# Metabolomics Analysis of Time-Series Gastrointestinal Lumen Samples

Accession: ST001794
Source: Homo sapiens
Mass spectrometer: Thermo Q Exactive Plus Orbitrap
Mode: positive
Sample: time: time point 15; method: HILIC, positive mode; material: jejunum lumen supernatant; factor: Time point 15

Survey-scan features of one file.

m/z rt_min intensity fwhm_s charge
259.093 9.33 2.4e5 3 -
487.167 9.33 2.4e5 2 -
275.136 9.33 2.4e5 3 -
235.120 9.33 2.3e5 3 -
281.659 9.34 1.0e6 4 2
277.104 9.34 1.0e6 3 1
209.129 9.34 7.8e5 4 1
190.083 9.34 4.7e5 3 -
371.691 9.34 3.5e5 3 1
286.213 9.34 3.3e5 3 -
127.039 9.35 1.2e6 2 -
347.230 9.35 1.1e6 3 1
90.092 9.35 9.7e5 2 -
214.145 9.35 5.5e5 7 -
294.113 9.36 1.9e6 3 1
102.128 9.37 1.8e6 3 -
360.151 9.37 5.7e5 4 -
365.106 9.37 5.2e5 3 -
255.135 9.37 3.6e5 8 -
388.183 9.37 3.3e5 3 -
91.058 9.37 3.0e5 7 -
134.045 9.37 2.9e5 7 -
338.183 9.38 2.5e6 3 1
274.188 9.38 1.3e6 4 1
448.205 9.38 4.7e5 3 -
137.064 9.39 2.6e6 10 1
388.257 9.39 2.7e5 5 -
118.065 9.39 2.3e6 9 -
225.124 9.39 1.4e6 6 1
89.108 9.39 8.9e5 2 -
83.061 9.39 7.5e5 25 -
235.093 9.39 4.9e5 3 -
446.274 9.39 4.3e5 4 1
102.128 9.40 1.9e6 3 -
139.123 9.40 1.7e6 9 -
417.161 9.40 1.6e6 3 1
255.108 9.40 1.2e6 3 1
553.218 9.40 9.4e5 3 1
855.298 9.40 7.3e5 2 1
455.118 9.40 6.0e5 3 -
505.261 9.40 5.5e5 3 1
109.784 9.40 3.2e5 3 -
163.061 9.40 2.4e5 5 -
88.076 9.41 2.5e6 4 -
77.039 9.41 1.6e6 7 -
204.099 9.41 5.6e5 2 -
650.264 9.41 4.2e5 2 -
214.071 9.41 3.1e5 41 -
163.072 9.41 2.9e5 2 -
227.103 9.41 2.7e5 3 -
262.104 9.42 1.3e6 3 1
295.097 9.42 5.4e5 3 -
253.086 9.42 3.9e5 3 -
256.091 9.42 2.5e5 2 -
119.069 9.42 2.3e5 26 -
503.753 9.43 8.6e5 3 2
420.189 9.43 4.3e5 3 -
118.087 9.43 2.5e6 4 -
310.177 9.43 1.4e6 4 1
436.241 9.43 1.0e6 5 1
234.109 9.44 2.4e6 4 1
550.236 9.44 1.2e6 3 1
325.114 9.44 1.1e6 2 1
312.167 9.44 8.7e5 3 -
305.146 9.44 8.2e5 3 1
127.039 9.44 5.2e5 3 -
641.235 9.44 4.4e5 3 1
343.124 9.44 3.7e5 3 -
280.097 9.45 5.2e5 3 -
258.110 9.45 4.8e5 4 -
257.125 9.45 4.2e5 3 -
305.135 9.46 1.0e6 2 1
102.128 9.47 1.7e6 4 -
490.705 9.47 3.1e5 2 2
360.151 9.47 2.8e5 3 -
326.183 9.47 2.7e5 4 -
388.182 9.47 2.4e5 3 -
397.239 9.47 1.0e6 3 2
365.106 9.47 4.7e5 2 -
161.129 9.47 3.7e5 6 -
74.098 9.47 3.3e5 3 -
297.118 9.47 2.9e5 3 -
139.123 9.48 1.6e6 4 -
214.102 9.48 1.1e6 43 -
214.030 9.48 5.0e5 8 -
491.226 9.48 2.4e5 3 -
298.102 9.49 5.4e5 2 -
766.370 9.49 4.8e5 2 2
510.761 9.49 3.5e5 3 2
214.148 9.50 6.4e5 10 -
88.076 9.52 2.4e6 5 -
110.072 9.52 1.5e6 2 1
234.109 9.52 1.4e6 2 -
193.083 9.52 1.3e6 2 1
115.103 9.52 9.4e5 2 -
83.061 9.52 6.9e5 3 -
235.093 9.52 6.4e5 4 -
256.091 9.52 6.2e5 2 -
205.156 9.52 5.9e5 3 -
102.128 9.53 1.8e6 3 -
